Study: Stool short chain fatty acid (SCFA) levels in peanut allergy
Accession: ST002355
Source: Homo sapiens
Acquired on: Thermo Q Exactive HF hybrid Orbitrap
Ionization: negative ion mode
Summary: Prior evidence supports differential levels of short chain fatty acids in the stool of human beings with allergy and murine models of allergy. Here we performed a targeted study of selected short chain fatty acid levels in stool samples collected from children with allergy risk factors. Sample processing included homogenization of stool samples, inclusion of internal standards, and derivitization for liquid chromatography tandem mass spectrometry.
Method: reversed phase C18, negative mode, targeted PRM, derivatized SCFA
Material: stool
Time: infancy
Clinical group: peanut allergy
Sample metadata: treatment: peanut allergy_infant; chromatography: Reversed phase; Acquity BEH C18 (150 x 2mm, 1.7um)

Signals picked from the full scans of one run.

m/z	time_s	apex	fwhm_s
180.9230	311	1.5e4	26
207.9844	311	6.6e3	16
186.8875	311	6.2e3	2
377.8443	311	5.9e3	4
348.0565	311	3.0e4	3
389.0252	311	2.8e4	3
383.0285	311	1.2e4	3
350.1474	311	1.1e4	3
387.9440	311	1.1e4	4
180.9295	311	1.0e4	3
377.0594	311	1.0e4	3
416.0443	311	8.6e3	3
317.8924	311	7.4e3	61
208.9829	311	6.9e3	2
179.9805	311	6.6e3	46
213.8729	311	6.3e3	4
389.9411	311	6.2e3	3
244.9855	311	5.8e3	7
228.9940	311	5.7e3	2
345.9021	311	5.3e3	9
323.0345	311	2.1e4	3
383.0379	311	1.5e4	3
397.9726	311	1.4e4	4
377.0719	311	1.2e4	3
381.0150	311	1.2e4	3
202.9606	311	6.6e3	3
465.9602	311	6.4e3	2
461.0247	311	2.9e4	3
467.0413	311	2.8e4	3
396.9541	311	1.3e4	3
457.0128	311	1.1e4	4
367.0430	311	1.0e4	4
363.9651	311	7.7e3	3
157.0862	311	6.2e3	7
246.9235	311	5.9e3	8
475.9890	312	3.2e4	3
235.8615	312	1.2e4	3
364.9726	312	1.1e4	3
391.0224	312	9.4e3	3
451.0256	312	9.2e3	2
166.9071	312	6.8e3	2
383.0083	312	6.7e3	2
207.8774	312	6.7e3	2
236.9122	312	6.7e3	18
450.9958	312	6.1e3	3
172.9818	312	5.4e3	3
361.9674	312	2.9e4	5
174.9141	312	1.4e4	3
322.0409	312	9.4e3	3
365.0040	312	7.1e3	4
390.8748	312	6.5e3	14
379.9223	312	6.1e3	10
168.9481	312	9.4e3	3
191.9303	312	6.6e3	8
171.9405	312	6.3e3	18
239.8966	312	6.3e3	11
373.9056	312	5.6e3	7
242.8873	313	7.2e3	3
220.9237	313	6.6e3	13
230.7662	313	2.1e4	18
268.1133	313	1.0e4	3
171.8311	313	7.7e3	4
339.1312	313	1.1e4	3
263.0050	313	6.8e3	1
268.9209	313	6.7e3	8
159.8860	313	5.5e3	4
232.7638	313	3.0e4	69
417.9255	313	7.3e3	20
257.1032	313	6.0e3	12
201.9057	314	7.7e3	36
201.9319	314	7.1e3	31
180.9301	314	9.9e3	3
219.9310	314	7.6e3	18
388.8743	314	6.7e3	5
199.0971	314	6.3e3	5
166.9071	314	5.3e3	3
265.0944	314	2.8e4	4
180.8125	314	7.9e3	9
244.8975	314	7.6e3	27
168.9473	314	6.5e3	3
328.0903	314	6.4e3	2
299.8414	314	6.0e3	4
222.9109	314	5.9e3	5
468.8973	314	5.7e3	3
175.0605	315	6.0e3	6
341.9059	315	6.0e3	5
231.0874	315	5.5e3	4
238.8708	315	5.1e3	6
236.9363	315	6.3e3	8
355.8939	315	5.9e3	3
191.9308	316	8.1e3	6
284.8864	316	6.6e3	8
180.9294	316	8.3e3	4
156.9867	316	5.3e3	5
360.1053	316	7.3e3	3
157.8716	316	6.2e3	5
171.8312	317	7.3e3	1
376.9041	317	6.0e3	5
172.8672	317	5.7e3	1
314.9243	317	5.2e3	3
202.9179	317	5.5e3	3
176.9000	317	5.8e3	6
180.9229	318	1.2e4	14
235.8616	318	1.2e4	9
307.1051	318	8.4e3	2
168.9475	318	8.3e3	4
207.8776	318	6.3e3	2
190.0140	318	6.1e3	2
287.9163	318	5.8e3	5
163.0393	318	5.7e3	12
244.9854	318	5.7e3	6
186.9117	318	5.2e3	8
282.0733	318	2.4e4	4
215.0922	318	1.2e4	85
335.8968	318	5.8e3	2
226.9002	318	5.3e3	2
242.8748	318	5.7e3	2
180.8128	318	5.3e3	3
298.8876	319	8.1e3	10
171.8314	319	8.1e3	4
174.9964	319	1.5e4	3
294.8853	319	1.0e4	29
355.8938	319	7.4e3	11
255.9509	319	6.8e3	8
288.9008	319	6.6e3	6
231.0873	319	6.0e3	20
172.9290	319	5.6e3	2
203.0921	319	5.4e3	2
198.8850	319	5.2e3	1
185.9155	319	5.1e3	1
358.8613	319	6.1e3	5
463.8963	319	5.8e3	2
228.9027	320	1.8e4	96
180.9294	320	9.4e3	4
191.9291	320	7.8e3	21
202.9605	320	6.4e3	9
295.9055	320	6.4e3	7
373.9056	320	5.8e3	3
375.8440	320	7.5e3	28
190.0140	320	9.0e3	2
207.8773	320	6.4e3	2
168.9195	320	5.7e3	3
199.0971	320	5.6e3	8
420.2735	321	2.5e4	3
174.9140	321	1.5e4	7
345.9021	321	6.1e3	16
242.8874	321	5.8e3	10
227.0535	321	5.4e3	13
200.9859	321	8.7e3	30
168.9478	321	7.6e3	5
250.9157	321	7.1e3	21
254.9057	321	6.4e3	13
171.8312	321	8.2e3	4
168.8355	321	5.2e3	7
438.8744	322	7.3e3	14
202.9179	322	5.6e3	8
172.8672	322	5.2e3	9
200.9191	322	7.1e3	36
180.8122	322	6.6e3	14
186.8875	322	5.5e3	6
214.0330	322	5.5e3	2
198.8850	322	5.4e3	2
359.8529	322	6.9e3	10
462.8796	322	5.8e3	10
227.0923	322	5.7e3	14
239.8965	322	5.3e3	6
433.8371	322	5.1e3	9
331.1090	322	1.0e4	3
243.0874	322	7.0e3	20
284.8864	322	5.6e3	2
238.0832	323	2.8e4	3
350.1837	323	1.8e4	3
365.8895	323	9.5e3	29
216.9091	323	7.5e3	10
292.8706	323	7.1e3	29
468.8973	323	6.2e3	3
238.8707	323	5.5e3	2
226.9003	323	6.8e3	12
391.8884	323	5.9e3	6
180.9297	323	1.1e4	4
239.1288	323	6.8e3	30
410.8129	323	5.9e3	9
172.9290	323	5.4e3	6
166.9259	323	1.3e4	14
328.0901	323	1.3e4	4
160.9138	324	8.4e3	4
301.0711	324	7.5e3	3
168.9231	324	6.2e3	11
159.8860	324	5.3e3	6
316.8748	324	9.0e3	56
225.0016	324	6.5e3	6
187.0064	324	6.4e3	2
174.9143	325	1.6e4	4
235.8617	325	1.1e4	4
244.9854	325	6.0e3	9
332.9324	325	5.5e3	6
168.9479	325	8.8e3	5
225.0617	325	5.7e3	14
168.8355	325	5.3e3	4
162.9117	325	7.7e3	29
172.9818	325	6.7e3	11
189.8884	325	5.1e3	3
171.8313	326	7.3e3	3
236.9121	326	6.4e3	4
161.0448	326	5.7e3	8
312.9356	326	5.3e3	5
191.9312	327	8.0e3	20
227.0534	327	6.8e3	8
246.9234	327	6.4e3	10
174.9143	327	1.5e4	3
294.1211	327	1.2e4	3
235.8622	327	1.1e4	4
207.8778	327	5.9e3	6
286.9124	327	5.9e3	5
319.8887	327	5.5e3	7
256.8951	328	8.3e3	16
411.8552	328	7.2e3	27
180.9299	328	9.2e3	4
180.8122	328	8.1e3	16
207.9845	328	5.9e3	5
463.8964	328	5.2e3	6
234.7614	329	2.0e4	12
160.9144	329	8.1e3	4
295.9055	329	5.9e3	5
207.0118	329	1.4e4	19
157.0862	329	7.5e3	13
284.0236	329	6.4e3	2
268.9209	329	5.9e3	9
322.0356	329	1.1e4	3
236.7588	329	8.7e3	14
273.0982	329	8.6e3	21
358.9619	329	8.4e3	3
394.9384	329	7.8e3	3
189.0763	329	7.1e3	27
359.8531	329	6.4e3	2
318.8752	329	6.2e3	4
173.1176	329	5.5e3	2
332.0007	329	5.2e3	2
208.9829	329	5.2e3	5
338.0609	329	2.0e4	3
354.0259	329	1.9e4	3
436.9780	329	1.9e4	3
324.9538	329	1.4e4	3
152.0456	329	9.9e3	3
180.9292	329	9.4e3	3
390.8748	329	6.7e3	10
364.8780	329	6.5e3	9
373.9055	329	5.8e3	5
322.0448	330	2.6e4	3
323.9643	330	2.5e4	3
282.0265	330	1.7e4	3
231.8631	330	7.7e3	12
414.9963	330	6.4e3	2
168.9195	330	6.3e3	3
160.9139	330	8.1e3	3
257.1031	330	7.9e3	18
199.0020	330	6.4e3	9
202.9605	330	6.4e3	11
284.8864	330	7.5e3	3
338.0486	330	5.4e3	2
376.9041	331	8.4e3	24
179.9973	331	7.8e3	3
263.8895	331	6.8e3	9
358.8613	331	5.5e3	3
180.9228	331	1.0e4	3
168.9477	331	6.1e3	3
200.9190	331	6.9e3	11
195.0633	331	6.3e3	3
161.0448	331	5.7e3	2
360.8581	332	6.6e3	5
199.0971	332	5.9e3	12
207.9842	332	5.7e3	2
168.9479	332	5.7e3	2
234.9341	332	5.7e3	2
171.0193	332	1.0e4	5
168.9195	332	6.4e3	2
172.9818	332	5.8e3	2
157.8714	332	5.3e3	4
438.8743	332	6.6e3	17
189.8884	332	5.3e3	5
278.0185	333	5.7e3	3
278.9300	333	2.8e4	8
180.9295	333	9.2e3	4
207.8774	333	6.5e3	5
301.9346	333	6.4e3	13
248.0289	333	2.5e4	8
277.9401	333	1.0e4	8
383.8518	333	7.7e3	11
468.8970	333	5.3e3	3
181.0378	333	1.2e4	8
160.9135	333	9.5e3	7
360.8580	333	6.5e3	4
377.8578	333	5.9e3	2
280.9273	334	7.4e3	8
255.9509	334	5.9e3	4
172.9290	334	5.7e3	7
171.9404	334	5.7e3	2
182.9453	334	5.4e3	3
174.9142	334	1.5e4	6
218.0149	334	1.4e4	8
235.8615	334	1.1e4	5
160.9140	334	8.5e3	8
168.9478	334	7.1e3	1
314.8739	334	5.1e3	2
379.9222	335	7.3e3	20
355.8559	335	5.5e3	7
216.8890	335	5.2e3	7
359.8528	335	5.2e3	6
274.0603	335	5.7e3	2
279.1100	335	1.8e4	3
204.9563	335	6.9e3	5
186.8874	335	6.0e3	6
157.0861	335	6.0e3	8
195.8104	335	5.2e3	14
301.0793	335	1.2e4	4
364.8781	335	6.2e3	2
174.9976	336	1.3e4	2
180.9291	336	8.7e3	3
226.9001	336	6.2e3	3
345.9020	336	5.6e3	4
379.0721	336	9.3e3	2
182.0450	336	6.6e3	8
208.9828	336	6.4e3	2
387.8760	336	6.2e3	18
226.1104	336	5.4e3	7
320.0502	336	1.4e4	4
442.8944	336	1.2e4	58
324.9428	336	9.0e3	71
171.8313	336	6.7e3	8
250.9156	336	6.4e3	7
242.8873	337	6.3e3	3
244.9853	337	5.9e3	4
202.9179	337	5.5e3	6
198.8849	337	5.2e3	1
170.8325	338	7.5e3	11
401.9259	338	1.1e4	40
207.9841	338	5.8e3	6
236.9363	338	6.7e3	10
388.8742	338	6.7e3	4
174.9151	339	1.3e4	3
420.8602	339	5.3e3	2
187.0606	339	6.3e3	4
267.9239	339	5.2e3	6
320.8911	340	5.5e3	7
268.0941	340	3.1e4	3
200.9400	340	7.4e3	8
369.8612	340	6.8e3	7
191.9309	340	5.6e3	3
323.9095	340	1.1e4	69
179.9805	340	6.2e3	10
192.8898	340	5.6e3	6
288.9367	341	1.6e4	99
273.0632	341	9.1e3	2
164.0345	341	5.5e3	4
230.8998	341	1.3e4	51
436.8775	341	1.3e4	30
312.9356	341	7.9e3	4
227.0923	341	7.3e3	11
166.0137	341	7.3e3	8
312.8852	341	6.9e3	4
268.9209	341	6.2e3	4
250.9648	342	1.4e4	9
235.8613	342	1.1e4	6
168.9479	342	9.4e3	6
254.9057	342	8.7e3	12
243.9561	342	8.3e3	52
222.9109	342	7.2e3	23
364.8779	342	6.7e3	4
387.8758	342	6.5e3	3
288.9534	342	1.2e4	2
282.9366	342	1.2e4	7
160.9144	342	9.3e3	4
168.9194	342	6.8e3	4
174.9978	343	9.8e3	3
179.9021	343	8.5e3	13
157.0861	343	6.6e3	2
176.9514	343	1.3e4	98
395.9088	343	1.3e4	20
186.9388	343	1.0e4	5
197.8114	343	9.7e3	2
222.8856	343	1.6e4	3
246.9364	343	1.5e4	69
312.0726	343	1.3e4	3
283.0648	343	1.3e4	10
261.0689	343	1.1e4	2
328.1428	343	1.1e4	3
305.9937	343	1.1e4	2
185.0061	343	1.0e4	38
394.8916	344	2.0e4	12
426.1022	344	1.6e4	1
270.1258	344	1.2e4	3
154.0131	344	1.2e4	2
322.9045	344	1.9e4	10
297.0008	344	1.7e4	5
274.9605	344	1.1e4	11
433.1333	344	2.4e4	7
317.9515	344	1.8e4	8
297.9779	344	9.4e3	2
303.9955	345	3.0e4	5
266.0669	345	2.9e4	2
